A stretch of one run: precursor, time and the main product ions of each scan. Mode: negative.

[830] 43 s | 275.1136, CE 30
strong (>30%): 59.0140

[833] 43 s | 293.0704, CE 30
strong (>30%): 293.0695
medium (5-30%): 217.3367 221.1557 106.5197

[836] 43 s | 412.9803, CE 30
strong (>30%): 59.0137 75.1655 138.5174 343.4409 61.3187 64.7703 107.0151 383.8734

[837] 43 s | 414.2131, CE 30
strong (>30%): 99.0082
medium (5-30%): 59.0140 70.5376 85.3199 71.3156

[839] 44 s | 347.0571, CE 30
strong (>30%): 59.0138
medium (5-30%): 265.1485 51.0215 58.0767 116.8756

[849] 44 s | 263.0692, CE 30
strong (>30%): 193.1240 59.0140 176.0486
medium (5-30%): 124.0538 142.9140

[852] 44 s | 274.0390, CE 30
strong (>30%): 274.0404 59.0139
medium (5-30%): 197.0889

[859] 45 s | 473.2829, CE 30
strong (>30%): 59.0138
weak (<5%): 473.2823

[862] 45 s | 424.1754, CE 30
strong (>30%): 61.9884 55.8332 145.0884 162.9492 149.2084 57.1980 70.7213

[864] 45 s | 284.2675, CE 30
strong (>30%): 284.2676 59.0138
medium (5-30%): 225.1620 81.9368 151.8260

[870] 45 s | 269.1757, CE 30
strong (>30%): 269.1792 59.0139

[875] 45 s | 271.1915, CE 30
strong (>30%): 59.0140 271.1925

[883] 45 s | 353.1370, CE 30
strong (>30%): 59.0138 63.9890 322.4106 86.7105 66.4262 80.6042 196.5321

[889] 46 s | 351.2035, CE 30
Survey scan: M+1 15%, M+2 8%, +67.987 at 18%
strong (>30%): 351.2032
medium (5-30%): 51.2563
weak (<5%): 62.3296 106.3828 98.3428

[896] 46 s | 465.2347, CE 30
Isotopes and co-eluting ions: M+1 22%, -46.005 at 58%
strong (>30%): 465.2329 221.0826
medium (5-30%): 333.1931 154.9309 67.0666 439.8779

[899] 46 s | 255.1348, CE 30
strong (>30%): 59.0137 173.1177 99.0083 223.1100 157.0872 173.0817 52.9483 149.8868 72.0806 167.0710

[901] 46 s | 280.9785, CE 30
strong (>30%): 59.0138 199.1337 111.0713 229.8322 116.9708 221.1208

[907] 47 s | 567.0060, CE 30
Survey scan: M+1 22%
strong (>30%): 141.0168
medium (5-30%): 396.2635 318.2315 295.9378 536.2041 428.8881 189.8229

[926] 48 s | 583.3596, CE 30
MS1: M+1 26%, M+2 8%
strong (>30%): 99.0086
medium (5-30%): 221.0825
weak (<5%): 412.2903 367.4324 69.0347 413.3651 539.0786

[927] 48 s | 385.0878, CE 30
strong (>30%): 59.0139 221.0825
medium (5-30%): 284.9508 110.9953

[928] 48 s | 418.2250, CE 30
strong (>30%): 59.0138 160.3648 195.0950 157.0537
medium (5-30%): 57.2276 55.8842 172.5669 52.0930

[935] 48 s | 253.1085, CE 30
strong (>30%): 209.1542 171.1029
medium (5-30%): 59.0141 159.2027

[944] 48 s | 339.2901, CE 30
strong (>30%): 339.2928 59.0138
medium (5-30%): 279.1097 116.0508 101.0251

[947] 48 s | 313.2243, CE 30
strong (>30%): 59.0138
medium (5-30%): 89.0372 63.9107 58.0299

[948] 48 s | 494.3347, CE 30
strong (>30%): 494.3326 80.8729 395.0333 59.0141
medium (5-30%): 218.0074 61.9884

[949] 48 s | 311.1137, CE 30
strong (>30%): 293.0713 59.0139 147.9009 78.0019

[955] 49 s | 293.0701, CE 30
strong (>30%): 293.0695
medium (5-30%): 236.1066 193.1599 221.1540 59.0137 145.0287 277.8578

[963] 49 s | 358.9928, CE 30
strong (>30%): 59.0138 358.9939
medium (5-30%): 342.9633 299.0257 209.9713 110.0262 80.8943

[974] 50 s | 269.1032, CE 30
strong (>30%): 59.0140

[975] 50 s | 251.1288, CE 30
strong (>30%): 251.1283 183.0927

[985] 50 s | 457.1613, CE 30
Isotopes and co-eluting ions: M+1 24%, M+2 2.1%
strong (>30%): 136.0404
medium (5-30%): 59.0138
weak (<5%): 92.0503

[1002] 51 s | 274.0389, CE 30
strong (>30%): 274.0393
medium (5-30%): 59.0140 216.1574 84.0441 198.2126

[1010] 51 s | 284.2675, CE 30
strong (>30%): 59.0138 284.2668
medium (5-30%): 87.0091

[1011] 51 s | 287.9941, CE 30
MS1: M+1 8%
strong (>30%): 59.0138
medium (5-30%): 220.1263 270.2401

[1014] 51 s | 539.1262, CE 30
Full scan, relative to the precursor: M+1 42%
strong (>30%): 221.0827 299.0274 141.0167 59.0139
medium (5-30%): 105.9546

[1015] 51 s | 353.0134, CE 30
strong (>30%): 299.0260 150.0348 225.0081

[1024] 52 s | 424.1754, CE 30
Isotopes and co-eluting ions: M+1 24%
strong (>30%): 61.9883
medium (5-30%): 55.3652 73.1445 165.2706 171.9148

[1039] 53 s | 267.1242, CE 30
strong (>30%): 185.1188 59.0138 204.1352 197.1891

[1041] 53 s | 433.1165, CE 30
strong (>30%): 284.9746
medium (5-30%): 59.0138 293.0717 416.9836 285.9749 387.1795 116.9690 89.1045 112.9855 152.8189

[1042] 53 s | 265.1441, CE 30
strong (>30%): 265.1478
medium (5-30%): 96.9599
weak (<5%): 195.1391 80.4788 51.5007 128.4884

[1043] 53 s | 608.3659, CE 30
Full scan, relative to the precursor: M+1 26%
strong (>30%): 608.3658
medium (5-30%): 523.5193 254.1094 77.2089

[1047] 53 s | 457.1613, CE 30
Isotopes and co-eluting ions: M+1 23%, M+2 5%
strong (>30%): 61.9882
medium (5-30%): 71.1282 152.4385 96.5018 52.7160 194.4289 162.8047 105.6685

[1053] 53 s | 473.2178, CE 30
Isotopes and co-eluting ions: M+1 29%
strong (>30%): 59.0139

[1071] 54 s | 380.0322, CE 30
strong (>30%): 61.9883
medium (5-30%): 59.0138 337.9917 100.9052

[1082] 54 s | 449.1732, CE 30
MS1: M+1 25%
strong (>30%): 59.0141 61.9883 87.0085 198.0213 57.0345 323.2248

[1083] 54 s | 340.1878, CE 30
strong (>30%): 59.0139 340.1855 95.8607
medium (5-30%): 51.9822 70.9172

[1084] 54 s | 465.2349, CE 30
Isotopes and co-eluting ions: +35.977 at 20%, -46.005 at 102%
strong (>30%): 465.2361
medium (5-30%): 333.1919 87.0086 288.0379 84.0902 59.0140

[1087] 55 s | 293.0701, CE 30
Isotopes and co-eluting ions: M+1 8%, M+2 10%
strong (>30%): 293.0703
weak (<5%): 236.1055 221.1546 193.1599 249.1862 220.1476 59.0138 277.0388

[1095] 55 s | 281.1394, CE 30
strong (>30%): 265.1662

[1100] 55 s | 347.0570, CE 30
strong (>30%): 59.0138
medium (5-30%): 57.0346 293.0712 117.0444

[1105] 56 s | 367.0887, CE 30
strong (>30%): 367.0895
medium (5-30%): 59.0138 351.0565 97.0124

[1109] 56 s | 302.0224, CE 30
strong (>30%): 59.0138 302.0262 285.9947
medium (5-30%): 83.0344

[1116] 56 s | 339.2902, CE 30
strong (>30%): 339.2928 59.0139
medium (5-30%): 55.8921 308.6930 146.9150 78.8819

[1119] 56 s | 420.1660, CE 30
strong (>30%): 59.0139 99.0449 61.9882 52.8200 100.3864 86.3751 59.6376

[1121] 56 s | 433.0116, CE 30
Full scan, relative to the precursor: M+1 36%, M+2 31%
strong (>30%): 284.9742
medium (5-30%): 433.0124 59.0138 121.0294 416.9807 293.0703 357.0138
weak (<5%): 87.0086 61.9883 99.0449

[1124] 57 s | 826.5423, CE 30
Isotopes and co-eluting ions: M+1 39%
strong (>30%): 659.0582 403.5543 136.7930 648.7966 171.1090

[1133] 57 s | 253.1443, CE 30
strong (>30%): 209.1548
medium (5-30%): 253.1439

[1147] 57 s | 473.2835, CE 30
strong (>30%): 59.0139
weak (<5%): 473.2827

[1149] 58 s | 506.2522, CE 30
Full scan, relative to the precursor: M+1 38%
strong (>30%): 284.9748 61.9883 291.1966 309.2078
medium (5-30%): 100.9157 488.0222 53.9976 209.1186 100.9963 451.0258

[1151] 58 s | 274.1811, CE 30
strong (>30%): 59.0141 54.7531 62.0434 112.9094

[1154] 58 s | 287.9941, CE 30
strong (>30%): 59.0138
medium (5-30%): 227.9729 185.9646 238.1007

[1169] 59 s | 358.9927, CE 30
strong (>30%): 59.0139 343.9604
medium (5-30%): 84.0375 61.9878

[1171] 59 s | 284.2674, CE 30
strong (>30%): 284.2672 59.0137
medium (5-30%): 103.5697 100.6798

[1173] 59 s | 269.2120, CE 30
strong (>30%): 269.2145 59.0138
medium (5-30%): 72.9932

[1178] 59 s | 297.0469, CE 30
strong (>30%): 297.0476 59.0139 163.0338
medium (5-30%): 57.0350 281.0207 55.0104

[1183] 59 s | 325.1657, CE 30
strong (>30%): 59.0140

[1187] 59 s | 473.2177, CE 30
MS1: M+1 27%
strong (>30%): 59.0139

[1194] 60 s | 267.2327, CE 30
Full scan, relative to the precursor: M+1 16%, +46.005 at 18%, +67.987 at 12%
strong (>30%): 267.2329
weak (<5%): 81.3196

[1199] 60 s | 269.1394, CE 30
strong (>30%): 182.0423

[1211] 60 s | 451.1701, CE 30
strong (>30%): 284.9744 433.0121 358.9968 61.9883 59.0139 123.0211 128.0783

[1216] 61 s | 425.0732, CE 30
strong (>30%): 112.9856 59.0139 61.9886 373.9514

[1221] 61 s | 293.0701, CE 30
strong (>30%): 293.0703 236.1054 221.1546
medium (5-30%): 193.1596 220.1469 249.1857 71.0137
weak (<5%): 192.1157 59.0135 132.9960

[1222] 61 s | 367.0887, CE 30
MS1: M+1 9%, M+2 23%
strong (>30%): 367.0888
medium (5-30%): 351.0589 59.0138
weak (<5%): 66.9464 54.9873

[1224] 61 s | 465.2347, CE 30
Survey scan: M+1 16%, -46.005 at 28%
strong (>30%): 465.2365
medium (5-30%): 61.9883 59.0138 87.0088 421.1905 399.9354 390.1715 390.4308

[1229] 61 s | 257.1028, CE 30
strong (>30%): 87.0089 153.0925 173.0450 57.0343 147.9755 97.0662 100.0109 90.9148

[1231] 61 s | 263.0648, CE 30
strong (>30%): 263.0655 116.0509 59.0139
medium (5-30%): 197.8183 224.0019

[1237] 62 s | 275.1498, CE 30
strong (>30%): 59.0139 275.1521 143.0719 66.9590 89.9279
medium (5-30%): 239.1682

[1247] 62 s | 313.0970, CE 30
strong (>30%): 143.9017 59.0138 79.9574 295.0717
medium (5-30%): 313.0947 81.1133 194.9177

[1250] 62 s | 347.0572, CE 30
strong (>30%): 59.0138 129.0927
medium (5-30%): 265.1487 253.1398

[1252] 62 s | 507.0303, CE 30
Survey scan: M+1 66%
strong (>30%): 284.9738
medium (5-30%): 59.0137 99.0449 61.9882

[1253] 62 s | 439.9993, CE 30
strong (>30%): 61.9882
medium (5-30%): 161.0061 88.1765 92.4065 50.1493 65.5183 408.4532

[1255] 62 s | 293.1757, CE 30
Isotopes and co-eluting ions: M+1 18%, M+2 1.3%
strong (>30%): 236.1054 221.1546 193.1597 293.1768
medium (5-30%): 220.1469 249.1855 71.0137 192.1157
weak (<5%): 59.0137 277.0385

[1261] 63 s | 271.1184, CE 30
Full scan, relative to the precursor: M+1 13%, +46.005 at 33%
strong (>30%): 271.1204 87.0090 59.0138 73.0293 263.1451

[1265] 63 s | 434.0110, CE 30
strong (>30%): 374.2447
medium (5-30%): 285.9749 59.0139 434.0098 284.9756
weak (<5%): 61.9884

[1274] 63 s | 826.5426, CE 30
strong (>30%): 468.1416 294.8772 715.5814 99.7690

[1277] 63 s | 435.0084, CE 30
strong (>30%): 374.2448 375.2479
medium (5-30%): 59.0138 435.0101 284.9760 286.9738
weak (<5%): 61.9885

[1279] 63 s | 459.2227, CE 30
strong (>30%): 59.0138 87.0089 143.0708 113.0605 57.9679 459.2202 372.1194 56.0447

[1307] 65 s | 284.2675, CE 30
strong (>30%): 284.2672
medium (5-30%): 59.0138 227.1292 128.0556

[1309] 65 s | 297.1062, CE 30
strong (>30%): 163.0336 177.0498
medium (5-30%): 59.0138 297.1080 255.1894 109.0421 106.9368 134.0217 200.8489 281.0148

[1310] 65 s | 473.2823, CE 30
strong (>30%): 59.0139

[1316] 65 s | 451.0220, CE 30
strong (>30%): 433.0121 358.9927 284.9732 61.9880 437.0542 171.0072 407.3730 309.9809 231.8825 87.0090

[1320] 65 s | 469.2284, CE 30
strong (>30%): 59.0137 61.9885 110.0517 57.9294 413.4343 97.0755

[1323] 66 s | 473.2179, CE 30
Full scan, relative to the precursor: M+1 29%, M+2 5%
strong (>30%): 59.0139

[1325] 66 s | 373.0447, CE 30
strong (>30%): 357.0140
medium (5-30%): 225.0074 59.0139 373.0463
weak (<5%): 150.9887 358.9943 87.0087

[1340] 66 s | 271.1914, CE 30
strong (>30%): 271.1931 59.0138 213.1497 225.1885 87.0087 183.1039 136.1661 209.0822 108.0651

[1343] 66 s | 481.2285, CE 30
strong (>30%): 87.0090 146.1416 142.0802 61.9884

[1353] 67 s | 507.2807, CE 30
strong (>30%): 293.2120 284.9738 61.9883 285.9759
medium (5-30%): 286.9732 251.0732 316.0405 232.1754 87.0087

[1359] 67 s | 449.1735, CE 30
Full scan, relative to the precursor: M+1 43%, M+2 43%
strong (>30%): 61.9884 59.0139 87.0093
medium (5-30%): 324.3484 358.3525

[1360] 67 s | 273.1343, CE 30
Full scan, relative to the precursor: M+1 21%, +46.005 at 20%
strong (>30%): 59.0138 213.0764 273.1363 87.0088 57.0344
medium (5-30%): 113.0607 97.0663 175.8111 174.1417 78.0136

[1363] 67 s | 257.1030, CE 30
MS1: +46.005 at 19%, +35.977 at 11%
strong (>30%): 257.1060 59.0139 153.0921 87.0090
medium (5-30%): 68.9709 139.0773 188.9210 57.0345 54.9356 141.8209

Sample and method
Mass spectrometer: Thermo Orbitrap ID-X Tribrid
Run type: pooled QC
Method: negative mode lipidomics, C18
Sample: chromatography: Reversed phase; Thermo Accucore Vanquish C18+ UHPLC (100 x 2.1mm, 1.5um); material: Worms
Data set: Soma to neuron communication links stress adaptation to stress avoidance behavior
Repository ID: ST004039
